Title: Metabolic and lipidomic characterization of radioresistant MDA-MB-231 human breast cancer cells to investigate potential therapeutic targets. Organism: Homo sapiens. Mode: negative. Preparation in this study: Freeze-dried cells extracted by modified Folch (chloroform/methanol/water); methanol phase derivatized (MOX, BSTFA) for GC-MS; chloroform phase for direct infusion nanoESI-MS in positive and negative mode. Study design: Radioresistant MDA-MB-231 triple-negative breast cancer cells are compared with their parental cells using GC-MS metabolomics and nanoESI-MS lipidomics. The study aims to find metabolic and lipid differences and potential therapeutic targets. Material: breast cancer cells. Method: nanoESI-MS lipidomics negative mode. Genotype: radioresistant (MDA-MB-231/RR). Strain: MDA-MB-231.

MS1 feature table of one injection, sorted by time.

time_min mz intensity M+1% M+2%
0.86 607.7 6.3e3 - -
0.86 613.8 4.5e3 - -
0.86 534.5 4.0e3 - -
0.86 832.1 3.9e3 - -
0.86 836.5 3.8e3 71 -
0.86 716.6 3.2e3 - -
0.86 627.2 2.9e3 - -
0.86 809.0 5.7e3 76 -
0.86 615.7 5.6e3 - -
0.86 597.5 5.0e3 - -
0.86 758.0 4.7e3 - -
0.86 861.6 3.7e3 - -
0.86 844.5 3.5e3 - -
0.86 634.1 3.5e3 - -
0.86 1039.6 3.5e3 - -
0.86 749.6 3.5e3 - -
0.86 656.0 3.2e3 - -
0.86 606.9 6.9e3 - -
0.86 582.8 6.5e3 - -
0.86 632.1 4.9e3 - -
0.86 750.6 3.6e3 77 -
0.86 549.6 3.0e3 - -
0.86 1014.3 2.9e3 - -
0.86 610.7 7.1e3 - -
0.86 790.4 6.3e3 - -
0.86 887.6 5.1e3 58 -
0.86 600.1 4.5e3 - -
0.86 551.1 3.7e3 - -
0.86 833.9 3.4e3 - -
0.86 1030.7 3.4e3 - -
0.86 1031.1 3.3e3 - -
0.86 623.8 3.0e3 - -
0.86 1030.2 2.8e3 - -
0.86 818.4 6.9e3 - -
0.86 789.6 6.7e3 - -
0.86 808.5 6.3e3 - -
0.86 810.6 3.9e3 - -
0.86 637.9 3.3e3 - -
0.86 548.1 3.0e3 - -
0.86 1089.4 2.9e3 - -
0.87 552.1 4.3e3 - -
0.87 721.5 3.4e3 - -
0.87 1059.3 3.0e3 - -
0.87 773.6 3.0e3 - -
0.87 580.1 4.9e3 - -
0.87 744.4 3.1e3 - -
0.87 589.3 3.1e3 - -
0.87 659.0 2.9e3 - -
0.87 831.6 4.0e3 - -
0.87 1040.6 3.9e3 - -
0.87 630.9 3.7e3 - -
0.87 640.3 3.1e3 - -
0.87 569.0 3.1e3 - -
0.87 484.2 2.8e3 - -
0.87 819.4 4.4e3 - -
0.87 722.5 3.9e3 40 -
0.87 551.3 3.9e3 - -
0.87 834.3 3.6e3 - -
0.87 1012.7 3.5e3 - -
0.87 1085.1 3.4e3 - -
0.88 719.6 6.2e3 45 -
0.88 833.5 3.9e3 - -
0.88 758.5 3.6e3 - -
0.88 631.7 3.4e3 - -
0.88 644.1 3.3e3 - -
0.88 864.8 3.3e3 - -
0.88 748.5 6.6e3 - -
0.88 536.0 6.3e3 - -
0.88 565.7 5.2e3 - -
0.88 1063.3 3.7e3 - -
0.88 836.5 3.7e3 - -
0.88 886.6 6.9e3 89 -
0.88 1067.7 4.2e3 - -
0.88 581.1 4.0e3 - -
0.88 581.3 3.7e3 - -
0.88 637.1 3.0e3 - -
0.88 591.5 2.9e3 - -
0.88 716.6 2.8e3 - -
0.88 539.0 6.7e3 - -
0.88 613.1 5.5e3 - -
0.88 593.3 4.7e3 - -
0.88 861.6 4.3e3 - -
0.88 598.1 4.3e3 - -
0.88 792.5 3.7e3 - -
0.88 745.5 3.5e3 - -
0.88 746.5 3.1e3 - -
0.88 818.0 4.1e3 - -
0.88 836.5 3.6e3 - -
0.88 549.1 3.5e3 - -
0.88 1014.4 3.1e3 66 -
0.89 595.3 5.8e3 - -
0.89 759.5 5.6e3 - -
0.89 834.4 3.7e3 - -
0.89 1058.1 2.9e3 - -
0.89 818.6 5.9e3 - -
0.89 1067.5 5.0e3 - -
0.89 552.1 4.1e3 - -
0.89 1043.4 3.3e3 - -
0.89 1065.1 3.2e3 - -
0.89 606.8 6.8e3 - -
